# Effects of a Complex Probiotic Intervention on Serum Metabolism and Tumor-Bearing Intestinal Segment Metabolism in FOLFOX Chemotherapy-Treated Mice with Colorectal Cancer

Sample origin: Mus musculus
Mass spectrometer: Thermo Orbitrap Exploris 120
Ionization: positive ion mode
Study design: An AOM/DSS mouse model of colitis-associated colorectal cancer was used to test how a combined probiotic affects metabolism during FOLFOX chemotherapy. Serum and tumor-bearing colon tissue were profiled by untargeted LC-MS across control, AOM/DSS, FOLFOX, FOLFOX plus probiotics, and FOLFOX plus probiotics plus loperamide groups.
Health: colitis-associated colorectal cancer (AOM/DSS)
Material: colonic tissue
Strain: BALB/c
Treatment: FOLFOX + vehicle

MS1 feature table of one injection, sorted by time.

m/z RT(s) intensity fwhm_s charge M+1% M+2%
203.175 180 1.4e6 3 - - -
119.118 180 1.3e6 3 - - -
164.128 180 5.0e5 2 - - -
350.896 180 3.9e5 8 - - -
134.117 180 3.5e5 7 - - -
296.927 180 3.2e5 7 - - -
120.966 180 3.2e5 7 - - -
387.936 181 2.6e6 2 - - -
376.929 181 2.3e6 5 1 18 31
218.943 181 2.2e6 5 - - -
438.033 181 2.0e6 2 - - -
392.906 181 1.6e6 5 - - -
140.047 181 1.4e6 5 - - -
289.959 181 1.3e6 3 - - -
485.913 181 1.1e6 3 - - -
193.998 181 1.0e6 4 - - -
156.042 181 8.6e5 5 - - -
389.934 181 8.3e5 2 - - -
279.111 181 6.5e5 5 - - -
454.832 181 5.6e5 4 - - -
208.013 181 4.1e5 4 - - -
193.961 181 4.1e5 5 - - -
394.904 181 3.8e5 4 - - -
291.975 181 3.0e5 3 - - -
257.992 181 2.2e5 4 - - -
416.761 181 2.2e5 6 - - -
316.920 182 3.0e6 5 1 9 25
238.913 182 2.9e6 4 - - -
630.808 182 2.1e6 3 - - -
414.897 182 2.0e6 3 - - -
512.874 182 1.2e6 3 - - -
176.865 182 1.1e6 7 - - -
122.924 182 9.1e5 4 - - -
474.906 182 8.3e5 5 1 30 49
526.772 182 7.9e5 4 - - -
220.901 182 7.3e5 4 - - -
583.890 182 7.2e5 3 - - -
490.883 182 7.1e5 5 - - -
737.706 182 6.8e5 3 - - -
432.851 182 6.1e5 3 - - -
816.706 182 5.7e5 3 - - -
490.834 182 5.3e5 3 - - -
320.876 182 5.2e5 3 - - -
572.883 182 5.1e5 5 - - -
416.895 182 4.8e5 4 - - -
112.896 182 4.5e5 5 - - -
176.888 182 4.2e5 6 - - -
179.877 182 4.1e5 7 - - -
389.951 182 3.9e5 3 - - -
335.868 182 3.7e5 4 - - -
968.632 182 3.4e5 3 - - -
574.881 182 3.3e5 4 - - -
385.185 182 3.1e5 3 - - -
710.792 182 3.0e5 4 - - -
552.809 182 2.9e5 4 - - -
588.811 182 2.6e5 3 - - -
492.882 182 2.6e5 4 - - -
670.859 182 2.6e5 3 - - -
334.864 182 2.5e5 5 - - -
138.931 182 2.5e5 5 - - -
516.833 182 2.4e5 4 - - -
362.904 182 2.2e5 3 - - -
532.845 182 2.8e6 3 - - -
192.906 182 2.6e6 4 - - -
824.779 182 2.5e6 3 - - -
630.782 182 2.4e6 4 1 14 47
434.867 182 2.3e6 3 - - -
584.814 182 2.3e6 3 - - -
962.680 182 2.0e6 3 - - -
668.737 182 1.9e6 4 1 24 42
318.878 182 1.7e6 3 - - -
768.703 182 1.7e6 4 - - -
960.691 182 1.6e6 3 - - -
532.806 182 1.5e6 4 - - -
334.873 182 1.3e6 4 - - -
586.812 182 1.2e6 3 - - -
388.860 182 1.1e6 4 - - -
140.936 182 1.1e6 4 - - -
964.660 182 1.0e6 3 1 40 -
920.756 182 1.0e6 3 - - -
608.718 182 1.0e6 4 - - -
376.826 182 9.7e5 4 - - -
767.717 182 8.8e5 3 - - -
806.656 182 8.6e5 3 - - -
728.761 182 8.6e5 4 - - -
624.750 182 8.4e5 3 - - -
474.803 182 8.3e5 4 - - -
804.672 182 7.8e5 3 - - -
1062.637 182 7.2e5 3 - - -
166.951 182 6.6e5 4 - - -
610.851 182 6.4e5 3 - - -
706.695 182 6.4e5 3 - - -
294.879 182 6.1e5 4 - - -
534.805 182 5.8e5 4 - - -
787.683 182 5.7e5 3 - - -
808.641 182 5.4e5 3 - - -
416.855 182 5.1e5 3 - - -
610.719 182 4.9e5 3 - - -
935.641 182 4.7e5 3 - - -
837.665 182 4.4e5 3 - - -
390.858 182 4.2e5 3 - - -
738.696 182 4.1e5 3 - - -
572.784 182 4.0e5 3 - - -
514.872 182 3.8e5 3 - - -
650.787 182 3.8e5 3 - - -
433.845 182 3.5e5 4 - - -
588.859 182 3.2e5 4 - - -
472.785 183 2.8e6 5 1 10 38
428.796 183 2.6e6 5 - - -
374.809 183 1.3e6 5 - - -
632.761 183 1.1e6 5 - - -
570.760 183 1.0e6 5 1 14 45
670.718 183 8.2e5 5 - - -
378.842 183 6.6e5 3 - - -
194.905 183 5.7e5 4 - - -
280.865 183 5.6e5 3 - - -
237.892 183 5.3e5 5 - - -
276.850 183 4.9e5 5 - - -
380.839 183 3.9e5 3 - - -
282.862 183 3.7e5 3 - - -
838.654 183 3.5e5 3 - - -
730.741 183 3.4e5 4 - - -
536.785 183 3.2e5 5 - - -
334.919 183 2.7e5 5 - - -
739.690 183 2.6e5 3 - - -
476.782 183 2.3e5 3 - - -
566.708 183 2.2e5 5 - - -
412.764 183 2.9e6 6 - - -
86.909 183 2.4e6 4 - - -
180.871 183 2.3e6 7 - - -
274.852 183 1.9e6 5 - - -
474.764 183 1.2e6 6 - - -
414.762 183 1.2e6 6 - - -
139.915 183 8.8e5 7 - - -
182.888 183 8.7e5 3 - - -
634.739 183 7.9e5 5 - - -
510.741 183 7.1e5 5 - - -
222.823 183 7.0e5 4 - - -
534.784 183 6.3e5 5 - - -
672.698 183 5.7e5 4 - - -
572.738 183 5.4e5 3 - - -
476.763 183 5.3e5 5 - - -
376.807 183 5.1e5 5 - - -
356.855 183 4.8e5 5 - - -
189.967 183 4.6e5 6 - - -
512.740 183 3.6e5 5 - - -
184.885 183 3.3e5 3 - - -
334.814 183 3.1e5 5 - - -
224.821 183 3.0e5 4 - - -
140.877 183 2.9e5 4 - - -
203.982 183 2.6e5 6 - - -
98.926 183 2.5e5 7 - - -
636.719 184 5.6e5 7 - - -
318.783 184 5.1e5 5 - - -
674.676 184 5.0e5 9 - - -
574.718 184 4.3e5 6 - - -
536.764 184 4.1e5 6 - - -
138.919 184 3.6e5 7 - - -
512.720 184 2.4e5 3 - - -
232.842 185 2.9e6 5 - - -
370.754 185 2.5e6 6 - - -
112.087 185 2.2e6 3 - - -
129.113 185 1.6e6 12 1 7 -
376.788 185 1.2e6 5 - - -
372.752 185 9.9e5 6 - - -
276.831 185 9.5e5 4 - - -
234.840 185 8.6e5 5 - - -
416.742 185 6.9e5 6 - - -
452.699 185 5.2e5 6 - - -
378.786 185 4.5e5 5 - - -
305.093 185 3.8e5 3 - - -
338.831 185 3.3e5 3 - - -
278.829 185 2.9e5 8 - - -
454.698 185 2.6e5 5 - - -
438.788 185 2.5e5 5 - - -
70.065 185 2.7e6 8 - - -
414.743 185 1.5e6 6 - - -
174.123 185 1.3e6 4 1 9 -
83.060 185 1.1e6 3 - - -
120.048 185 4.1e5 6 - - -
188.128 185 3.0e5 4 - - -
638.699 186 1.9e6 5 1 22 57
476.744 186 1.6e6 6 - - -
162.112 186 1.4e6 3 1 6 -
576.699 186 1.2e6 5 1 19 52
676.654 186 9.3e5 5 1 30 74
348.170 186 8.4e5 3 - - -
478.742 186 7.9e5 5 - - -
876.569 186 5.7e5 4 1 45 71
776.611 186 4.8e5 5 1 59 90
838.613 186 4.5e5 5 1 28 72
516.698 186 4.4e5 5 - - -
255.145 186 4.0e5 10 - - -
642.697 186 2.5e5 5 - - -
816.567 186 2.3e5 4 - - -
384.082 186 2.2e5 3 - - -
117.102 187 1.9e6 4 1 8 -
374.254 187 1.2e6 2 - - -
514.700 187 7.9e5 5 - - -
85.028 187 7.0e5 3 - - -
85.030 187 5.6e5 3 - - -
415.738 187 5.4e5 7 - - -
189.075 187 4.8e5 3 - - -
227.032 187 4.7e5 3 - - -
738.653 187 4.7e5 5 1 36 71
477.739 187 4.1e5 7 - - -
614.654 187 3.9e5 4 1 25 56
538.743 187 3.7e5 5 - - -
229.155 187 3.4e5 14 - - -
622.727 187 2.9e5 6 - - -
260.171 187 2.8e5 4 - - -
242.158 187 2.5e5 3 - - -
417.737 187 2.3e5 7 - - -
256.082 187 1.1e6 3 1 12 -
176.128 187 4.4e5 3 - - -
333.793 187 4.1e5 10 - - -
354.780 187 3.2e5 10 - - -
83.060 188 1.2e6 3 - - -
74.096 188 7.2e5 5 - - -
586.315 188 4.9e5 3 - - -
83.120 189 1.6e6 4 - - -
122.082 189 8.6e5 3 - - -
372.238 189 6.1e5 3 1 22 -
159.194 189 5.4e5 3 - - -
195.881 189 4.3e5 14 - - -
125.086 189 3.7e5 3 - - -
142.035 189 2.2e5 13 - - -
167.244 189 2.8e6 3 - - -
170.254 189 6.4e5 3 - - -
527.278 189 6.2e5 4 1 27 -
277.826 189 2.9e5 12 - - -
370.222 189 2.4e5 6 - - -
114.091 189 2.4e5 9 - - -
300.811 189 2.4e5 12 - - -
205.100 190 2.3e6 3 - - -
298.813 190 8.9e5 12 - - -
76.076 191 1.9e6 4 - - -
131.118 191 1.9e6 8 1 7 -
146.081 191 7.9e5 4 - - -
303.191 191 3.7e5 3 - - -
117.102 192 1.0e6 8 - - -
196.097 192 9.1e5 3 - - -
216.868 192 3.7e5 9 - - -
186.112 192 2.8e5 4 - - -
70.065 192 2.8e6 7 1 6 -
112.087 192 2.5e6 12 1 5 -
165.051 192 1.7e6 14 1 10 -
283.062 192 1.5e6 3 - - -
75.055 192 1.1e6 11 - - -
184.090 192 1.0e6 3 1 9 -
199.119 192 8.9e5 4 - - -
201.117 192 5.7e5 3 1 18 -
418.280 192 5.5e5 3 - - -
168.077 192 3.0e5 7 - - -
228.080 192 3.0e5 4 - - -
362.109 192 2.7e5 3 - - -
88.087 192 2.4e5 6 - - -
226.154 192 2.3e5 4 - - -
104.070 193 1.4e6 4 - - -
416.264 193 8.1e5 4 - - -
120.011 193 5.8e5 5 - - -
375.199 193 4.9e5 6 1 17 -
207.097 193 3.9e5 3 - - -
329.182 193 3.7e5 4 - - -
143.081 193 3.2e5 9 - - -
157.097 193 2.9e5 6 - - -
85.076 193 2.5e5 8 - - -
118.086 194 1.9e6 10 1 6 9
265.151 194 1.4e6 4 2 32 -
241.155 194 1.3e6 14 - - -
172.072 194 9.0e5 4 - - -
516.314 194 6.9e5 3 1 25 -
127.123 194 4.6e5 13 - - -
111.055 194 2.7e5 8 - - -
230.186 194 2.5e6 4 1 12 -
83.060 194 2.1e6 8 1 5 -
109.076 194 1.2e6 6 1 6 -
74.096 194 1.2e6 8 - - -
433.237 194 1.1e6 5 1 19 -
140.002 194 1.1e6 13 - - -
127.098 194 8.3e5 9 - - -
171.149 194 8.1e5 14 - - -
216.123 194 5.1e5 3 - - -
358.222 194 4.8e5 4 1 16 -
206.102 194 3.4e5 9 - - -
188.104 194 2.8e5 4 - - -
102.128 194 2.4e5 10 - - -
188.176 195 2.1e6 14 1 10 -
181.028 195 8.9e5 14 1 8 -
320.164 195 7.7e5 4 - - -
144.982 195 7.3e5 8 - - -
256.140 195 5.0e5 6 - - -
560.300 195 5.0e5 3 - - -
84.081 195 4.6e5 8 - - -
162.899 195 4.4e5 14 - - -
225.207 195 4.3e5 14 - - -
88.112 195 4.1e5 10 - - -
274.274 195 4.0e5 13 - - -
152.070 195 3.6e5 8 - - -
124.024 195 3.5e5 10 - - -
140.118 195 2.5e5 8 - - -
106.086 195 2.3e5 8 - - -
160.901 196 3.0e6 14 - - -
147.076 196 1.5e6 3 - - -
114.066 196 1.5e6 11 - - -
145.108 196 1.4e6 8 1 5 15
292.175 196 1.3e6 4 1 12 -
97.076 196 7.1e5 8 - - -
314.171 196 5.9e5 4 1 33 -
156.149 196 5.7e5 14 - - -
99.092 196 4.8e5 14 - - -
215.139 196 4.3e5 8 - - -
146.980 196 3.8e5 8 - - -
114.055 196 3.6e5 7 - - -
160.108 196 3.4e5 4 - - -
136.062 196 2.5e5 8 - - -
74.071 196 2.4e5 10 - - -
103.050 197 2.5e6 3 - - -
128.070 197 1.7e6 4 - - -
72.081 197 1.6e6 8 - - -
89.107 197 1.2e6 8 - - -
288.203 197 1.1e6 4 - - -
213.123 197 9.5e5 6 - - -
78.956 197 8.8e5 6 - - -
258.145 197 8.4e5 3 - - -
317.193 197 8.2e5 8 - - -
322.212 197 7.3e5 4 1 17 -
276.167 197 6.7e5 3 - - -
151.625 197 5.0e5 6 - - -
156.077 197 3.8e5 4 - - -
326.207 197 3.5e5 6 - - -
347.156 197 3.0e5 3 - - -
164.082 197 3.0e5 3 - - -
266.866 197 3.0e5 2 - - -
206.152 197 3.0e5 8 - - -
383.229 197 2.8e5 3 - - -
86.060 197 2.4e5 6 - - -
312.192 197 2.4e5 4 - - -
200.894 197 2.3e5 4 - - -
165.066 197 2.3e5 8 - - -
144.927 197 1.9e6 3 - - -
203.150 197 6.5e5 4 - - -
357.225 197 5.0e5 4 - - -
331.209 197 5.0e5 4 - - -
157.083 197 4.4e5 3 - - -
402.246 197 3.9e5 3 - - -
298.187 197 2.3e5 3 - - -
345.947 198 3.0e6 2 - - -
279.975 198 2.6e6 3 - - -
116.082 198 1.1e6 6 - - -
174.011 198 1.0e6 4 - - -
203.139 198 5.6e5 2 - - -
188.128 198 4.6e5 3 - - -
266.923 198 2.8e5 15 - - -
256.014 199 2.4e6 3 - - -
361.978 199 2.3e6 3 - - -
403.988 199 2.3e6 3 - - -
402.882 199 1.2e6 2 - - -
427.950 199 1.2e6 3 - - -
443.982 199 7.8e5 3 - - -
129.957 199 6.5e5 7 - - -
242.962 199 4.5e5 6 - - -
120.966 199 2.7e5 6 - - -
462.030 199 2.5e6 3 - - -
380.027 199 2.4e6 3 - - -
284.972 199 2.2e6 5 - - -
520.919 199 2.1e6 5 1 46 -
646.912 199 2.0e6 5 - - -
504.888 199 2.0e6 7 - - -
586.891 199 1.8e6 5 - - -
509.948 199 1.8e6 3 - - -
542.927 199 1.5e6 5 - - -
544.033 199 1.4e6 2 - - -
567.993 199 1.3e6 3 - - -
564.909 199 1.2e6 5 - - -
460.924 199 1.2e6 7 - - -
648.891 199 1.1e6 4 - - -
520.945 199 1.0e6 5 - - -
730.894 199 1.0e6 4 - - -
615.913 199 9.0e5 3 - - -
366.975 199 8.8e5 4 - - -
649.999 199 8.7e5 3 - - -
533.910 199 8.6e5 3 - - -
492.907 199 8.6e5 3 - - -
202.969 199 8.5e5 6 - - -
708.914 199 6.1e5 4 - - -
308.934 199 5.9e5 6 - - -
710.891 199 5.7e5 7 - - -
566.888 199 5.5e5 8 - - -
874.897 199 5.4e5 3 - - -
792.893 199 5.4e5 4 - - -
670.873 199 5.4e5 7 - - -
734.851 199 5.0e5 7 - - -
487.972 199 4.7e5 3 - - -
90.976 199 4.4e5 5 - - -
752.876 199 4.3e5 3 - - -
626.882 199 4.1e5 5 - - -
390.937 199 4.0e5 7 - - -
557.871 199 4.0e5 3 - - -
814.875 199 3.8e5 5 - - -
